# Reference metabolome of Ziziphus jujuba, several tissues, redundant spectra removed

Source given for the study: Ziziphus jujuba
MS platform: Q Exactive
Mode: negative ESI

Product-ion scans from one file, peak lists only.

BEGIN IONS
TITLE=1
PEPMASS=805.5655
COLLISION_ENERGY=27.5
61.9883 29
80.9170 5
409.3113 17
453.3006 100
454.3040 18
END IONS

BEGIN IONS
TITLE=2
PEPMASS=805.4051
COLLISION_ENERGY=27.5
59.0139 4
61.9883 15
71.0139 6
85.0296 4
101.0246 4
113.0244 3
117.0349 4
132.0220 19
134.0377 61
149.0609 6
160.0168 100
161.0206 5
175.0403 91
176.0440 5
193.0509 45
805.4048 90
END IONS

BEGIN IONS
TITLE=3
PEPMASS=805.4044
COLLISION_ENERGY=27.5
59.0139 3
61.9883 5
71.0139 6
85.0296 3
101.0245 4
117.0348 4
132.0220 20
134.0376 65
149.0611 6
160.0168 100
161.0206 5
175.0403 94
176.0436 4
193.0508 46
805.4044 77
END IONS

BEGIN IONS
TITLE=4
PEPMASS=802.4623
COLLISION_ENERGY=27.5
61.9883 100
END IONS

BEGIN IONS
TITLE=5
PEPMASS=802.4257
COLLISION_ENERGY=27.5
61.9883 100
END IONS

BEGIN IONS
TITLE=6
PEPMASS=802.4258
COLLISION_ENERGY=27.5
61.9883 100
END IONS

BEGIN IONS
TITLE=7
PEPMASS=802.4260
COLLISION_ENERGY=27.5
61.9883 100
END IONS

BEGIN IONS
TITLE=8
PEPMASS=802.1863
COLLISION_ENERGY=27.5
59.0138 7
61.9883 79
117.0348 17
119.0504 6
145.0297 41
151.0038 5
161.0246 4
227.0351 30
229.0509 4
255.0298 59
256.0356 10
257.0448 4
284.0326 86
285.0398 39
286.0436 4
739.1895 100
740.1921 23
END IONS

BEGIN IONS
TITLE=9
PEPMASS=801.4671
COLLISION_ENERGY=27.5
59.0137 3
61.9883 100
201.1134 22
209.1184 52
210.1215 4
227.1293 7
235.0824 4
253.0926 8
277.2173 58
278.2209 7
739.4265 6
END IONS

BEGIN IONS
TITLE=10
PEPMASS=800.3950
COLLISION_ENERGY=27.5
61.9883 100
END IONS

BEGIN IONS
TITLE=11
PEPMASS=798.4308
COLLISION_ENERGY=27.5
61.9883 100
END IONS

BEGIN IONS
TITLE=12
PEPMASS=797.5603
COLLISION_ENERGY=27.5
97.0296 4
291.1966 23
309.2072 57
310.2105 6
469.3327 12
487.3431 100
488.3464 18
END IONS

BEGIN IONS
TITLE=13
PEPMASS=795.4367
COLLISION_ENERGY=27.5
59.0138 4
61.9883 26
71.0140 4
88.9880 5
117.0348 19
119.0504 28
145.0298 80
146.0329 4
163.0405 12
209.1181 3
293.2118 4
469.3329 5
485.3290 9
633.3813 100
634.3839 21
795.4321 35
END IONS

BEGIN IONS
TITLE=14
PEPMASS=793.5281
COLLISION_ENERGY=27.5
61.9883 4
209.1186 4
423.3272 10
485.3271 100
486.3304 18
END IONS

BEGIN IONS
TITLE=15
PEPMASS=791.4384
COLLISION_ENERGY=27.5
59.0137 5
61.9883 98
63.9926 8
71.0662 6
78.9589 7
165.1619 5
209.1183 85
210.1219 9
227.1282 20
235.0828 11
253.0935 10
277.2179 100
278.2194 7
445.2046 11
791.4323 40
END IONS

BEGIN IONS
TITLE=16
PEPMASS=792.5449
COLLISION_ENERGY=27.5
469.3322 12
487.3426 100
488.3463 18
END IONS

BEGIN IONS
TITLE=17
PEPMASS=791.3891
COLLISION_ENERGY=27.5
61.9883 7
71.0139 4
133.0298 35
135.0455 13
161.0247 100
162.0280 5
179.0353 7
791.3888 52
END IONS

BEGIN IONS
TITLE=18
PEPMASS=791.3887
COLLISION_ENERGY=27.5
133.0298 35
135.0455 12
161.0247 100
162.0280 5
179.0352 7
791.3889 48
END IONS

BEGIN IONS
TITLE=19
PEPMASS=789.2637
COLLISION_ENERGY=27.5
59.0138 42
72.9930 4
119.0504 6
147.0454 100
148.0486 6
161.0247 10
165.0558 84
166.0592 5
207.0663 56
208.0698 4
519.1497 4
537.1604 9
END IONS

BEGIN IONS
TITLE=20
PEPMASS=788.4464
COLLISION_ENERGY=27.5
61.9883 100
END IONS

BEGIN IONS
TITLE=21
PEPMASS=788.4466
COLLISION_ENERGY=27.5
61.9883 100
END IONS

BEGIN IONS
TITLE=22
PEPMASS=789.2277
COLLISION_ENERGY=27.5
59.0138 43
72.9932 4
119.0505 6
133.0298 9
135.0455 6
147.0455 100
148.0487 5
161.0247 28
165.0559 89
166.0593 4
179.0353 6
207.0664 66
208.0701 4
519.1503 11
537.1608 23
538.1624 3
END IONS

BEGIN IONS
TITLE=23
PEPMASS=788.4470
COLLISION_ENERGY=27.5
61.9883 100
END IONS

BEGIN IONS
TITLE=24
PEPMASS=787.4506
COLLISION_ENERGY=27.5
59.0138 4
61.9884 4
71.0139 5
83.0504 4
163.1132 4
165.1286 4
197.1185 12
209.1184 100
210.1218 7
211.1339 3
227.1289 13
235.0823 4
253.0929 11
291.1966 16
309.2073 42
310.2109 5
END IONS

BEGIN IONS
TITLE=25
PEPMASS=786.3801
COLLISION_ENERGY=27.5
61.9883 100
END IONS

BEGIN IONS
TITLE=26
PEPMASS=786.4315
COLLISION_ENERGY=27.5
61.9883 100
END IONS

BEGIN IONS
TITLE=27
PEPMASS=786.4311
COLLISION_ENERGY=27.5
61.9883 100
END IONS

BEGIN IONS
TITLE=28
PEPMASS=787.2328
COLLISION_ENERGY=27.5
59.0138 5
71.0138 5
89.0245 3
133.0298 23
135.0455 20
161.0246 100
162.0282 5
177.0559 5
179.0352 22
221.0456 8
251.0560 8
281.0666 14
341.0879 14
445.1351 89
446.1385 10
END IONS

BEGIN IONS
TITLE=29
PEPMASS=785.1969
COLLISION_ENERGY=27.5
61.9883 9
107.0141 4
133.0298 4
151.0040 13
160.0169 4
161.0247 10
175.0405 3
178.9990 6
227.0354 3
243.0299 13
255.0299 29
271.0247 65
272.0297 7
299.0200 5
300.0276 100
301.0342 31
609.1481 9
785.1959 65
END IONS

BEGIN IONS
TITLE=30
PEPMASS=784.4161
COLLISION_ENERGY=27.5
61.9883 100
END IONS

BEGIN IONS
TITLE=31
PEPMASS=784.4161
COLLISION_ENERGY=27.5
61.9883 100
END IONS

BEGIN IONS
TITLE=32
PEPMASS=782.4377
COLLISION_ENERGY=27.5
61.9883 100
END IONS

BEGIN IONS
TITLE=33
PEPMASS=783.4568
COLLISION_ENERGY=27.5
59.0138 5
61.9883 3
83.0502 3
101.0245 3
209.1184 77
210.1218 5
227.1289 11
235.0822 7
253.0928 9
277.2172 100
278.2206 10
END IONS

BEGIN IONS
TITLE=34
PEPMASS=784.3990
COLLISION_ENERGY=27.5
61.9883 100
END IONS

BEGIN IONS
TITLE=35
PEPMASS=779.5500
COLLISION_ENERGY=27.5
275.2013 5
293.2124 12
467.3170 13
485.3271 100
486.3305 17
END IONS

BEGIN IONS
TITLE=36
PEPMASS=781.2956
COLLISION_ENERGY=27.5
59.0138 42
72.9931 4
119.0505 6
147.0455 100
148.0488 5
165.0560 86
166.0596 4
174.0173 4
207.0665 75
208.0698 5
END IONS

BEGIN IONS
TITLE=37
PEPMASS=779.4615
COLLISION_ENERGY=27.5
59.0138 21
61.9883 15
71.0139 4
80.9655 4
116.9286 3
167.1086 3
195.1392 8
205.1234 9
223.1340 100
224.1375 7
235.0827 3
253.0926 8
277.2173 71
278.2202 7
459.2237 16
719.4352 4
END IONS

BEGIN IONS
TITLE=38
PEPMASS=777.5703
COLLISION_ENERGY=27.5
60.9931 5
423.3268 5
499.3426 100
500.3462 19
END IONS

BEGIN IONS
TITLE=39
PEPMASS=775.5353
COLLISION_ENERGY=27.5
61.9883 100
END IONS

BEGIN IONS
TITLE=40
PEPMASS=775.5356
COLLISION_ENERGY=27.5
61.9883 100
END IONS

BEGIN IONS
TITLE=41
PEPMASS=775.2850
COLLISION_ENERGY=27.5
59.0138 37
72.9931 5
119.0504 8
147.0454 100
148.0487 6
165.0559 88
166.0591 5
207.0664 59
208.0697 4
END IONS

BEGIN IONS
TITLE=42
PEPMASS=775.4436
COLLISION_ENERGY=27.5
61.9882 100
116.9285 11
211.1339 26
234.1316 9
277.2175 12
288.2087 9
579.3165 12
775.4405 22
END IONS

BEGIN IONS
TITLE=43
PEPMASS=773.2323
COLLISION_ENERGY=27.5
59.0138 37
72.9931 4
119.0504 6
133.0298 5
135.0454 4
147.0454 100
148.0488 5
161.0247 17
165.0559 84
166.0592 5
179.0354 3
207.0664 60
208.0697 5
521.1665 19
END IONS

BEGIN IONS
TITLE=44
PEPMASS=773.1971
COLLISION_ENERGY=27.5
59.0138 4
61.9883 22
88.9882 5
133.0299 4
151.0040 10
161.0248 9
178.9986 5
243.0299 8
255.0298 21
271.0247 47
272.0287 6
299.0198 6
300.0276 100
301.0330 19
314.0429 5
346.0331 6
579.1360 47
580.1382 8
711.2899 4
755.1859 13
756.1889 3
773.1940 29
END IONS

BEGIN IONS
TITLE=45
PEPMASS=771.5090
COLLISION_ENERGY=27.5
469.3323 100
470.3358 18
END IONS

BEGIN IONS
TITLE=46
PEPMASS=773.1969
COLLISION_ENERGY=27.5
59.0137 5
61.9883 8
107.0140 8
151.0039 31
178.9987 12
243.0298 9
255.0298 23
271.0248 52
272.0293 6
299.0197 5
300.0276 100
301.0349 62
302.0388 6
313.0353 7
314.0427 9
346.0331 12
447.0720 18
465.0829 15
609.1477 62
610.1509 10
729.2062 5
773.1951 37
END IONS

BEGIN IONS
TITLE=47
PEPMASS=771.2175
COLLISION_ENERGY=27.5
93.0347 12
117.0348 10
119.0504 50
134.0378 10
145.0296 9
151.0038 7
161.0246 22
173.0245 10
189.0194 14
217.0142 67
231.0299 9
243.0298 9
255.0298 12
271.0244 25
300.0276 46
301.0342 15
337.0718 80
338.0751 10
367.0827 9
457.1139 100
458.1173 15
609.1486 7
END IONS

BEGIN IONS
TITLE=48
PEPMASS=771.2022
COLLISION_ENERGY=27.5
71.0139 4
87.0088 3
119.0505 9
151.0039 8
175.0250 4
243.0296 4
255.0294 5
271.0247 58
272.0289 5
299.0199 100
300.0267 35
301.0353 41
313.0721 4
355.0824 9
385.0929 5
462.0802 14
463.0872 6
475.1252 9
595.1678 13
609.1479 33
610.1495 5
771.2020 70
END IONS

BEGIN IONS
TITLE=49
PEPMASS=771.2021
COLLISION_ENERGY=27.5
119.0505 7
151.0039 9
243.0295 5
255.0295 5
271.0247 58
272.0285 5
289.0714 6
299.0197 100
300.0265 36
301.0351 32
462.0803 13
463.0861 6
595.1688 4
609.1478 38
610.1503 7
771.2019 68
END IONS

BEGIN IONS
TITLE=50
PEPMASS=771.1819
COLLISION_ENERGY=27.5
93.0348 4
107.0140 4
119.0505 15
133.0298 10
134.0377 3
135.0457 3
151.0039 12
161.0247 23
178.9991 7
189.0195 5
217.0142 19
243.0299 10
255.0297 26
271.0247 52
272.0300 7
300.0276 100
301.0341 32
337.0717 25
457.1139 30
458.1194 4
609.1478 15
771.1809 66
END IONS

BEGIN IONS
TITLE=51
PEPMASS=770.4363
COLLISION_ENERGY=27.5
61.9883 100
END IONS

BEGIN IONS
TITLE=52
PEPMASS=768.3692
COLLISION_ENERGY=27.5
61.9883 100
END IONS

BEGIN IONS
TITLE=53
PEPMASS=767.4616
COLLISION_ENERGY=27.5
59.0138 16
183.1391 6
211.1341 100
212.1375 8
235.0824 3
253.0927 8
277.2173 74
278.2206 6
447.2231 8
END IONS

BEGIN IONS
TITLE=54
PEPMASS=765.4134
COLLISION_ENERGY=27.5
71.0139 6
78.9859 7
79.9575 13
80.9653 64
85.0296 3
87.0088 2
94.9809 15
101.0246 2
106.9810 3
122.9764 3
125.0248 3
134.9762 5
148.9917 7
152.9867 7
164.9865 13
206.9970 4
225.0075 21
255.2323 3
509.1703 4
765.4126 100
END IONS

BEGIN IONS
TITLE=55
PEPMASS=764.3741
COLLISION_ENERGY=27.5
61.9883 100
END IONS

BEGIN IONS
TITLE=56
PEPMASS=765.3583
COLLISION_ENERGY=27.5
60.9931 17
88.9882 100
89.0245 14
END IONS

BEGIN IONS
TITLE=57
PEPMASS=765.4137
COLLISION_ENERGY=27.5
61.9884 2
71.0138 8
78.9860 7
79.9575 13
80.9653 75
87.0090 3
94.9810 18
101.0248 3
106.9811 4
122.9762 4
125.0248 3
134.9762 6
148.9916 7
152.9867 7
164.9866 15
206.9969 4
225.0076 28
509.1715 3
765.4130 100
END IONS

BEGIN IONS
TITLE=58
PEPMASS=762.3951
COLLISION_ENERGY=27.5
61.9883 100
455.3528 3
END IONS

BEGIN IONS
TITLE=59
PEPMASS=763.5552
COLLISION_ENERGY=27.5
61.9884 5
223.1339 3
293.2123 58
294.2159 5
469.3325 100
470.3358 17
END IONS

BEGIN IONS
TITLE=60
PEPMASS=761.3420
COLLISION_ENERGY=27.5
59.0138 4
61.9883 24
121.0297 12
122.0377 9
132.0219 10
133.0299 5
134.0377 20
149.0247 19
150.0325 55
160.0168 49
161.0240 4
165.0559 47
175.0403 61
193.0509 11
195.0665 22
250.0638 4
282.0898 9
341.1033 23
565.2659 100
566.2695 19
713.3206 19
714.3239 6
END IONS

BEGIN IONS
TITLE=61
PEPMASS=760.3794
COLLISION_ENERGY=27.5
61.9883 100
END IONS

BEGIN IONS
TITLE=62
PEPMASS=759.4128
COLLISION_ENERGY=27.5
61.9883 60
71.0138 6
78.9591 12
83.0502 4
152.9961 7
171.1027 4
209.1185 100
210.1212 8
227.1296 22
253.0926 13
277.2173 67
278.2209 11
445.2075 9
759.4127 31
END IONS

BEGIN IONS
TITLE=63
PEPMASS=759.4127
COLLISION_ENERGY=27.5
59.0137 4
61.9884 21
78.9592 5
152.9959 6
209.1184 67
210.1222 4
227.1288 18
235.0823 10
253.0931 12
277.2173 100
278.2212 8
445.2054 4
513.3069 5
759.4137 31
END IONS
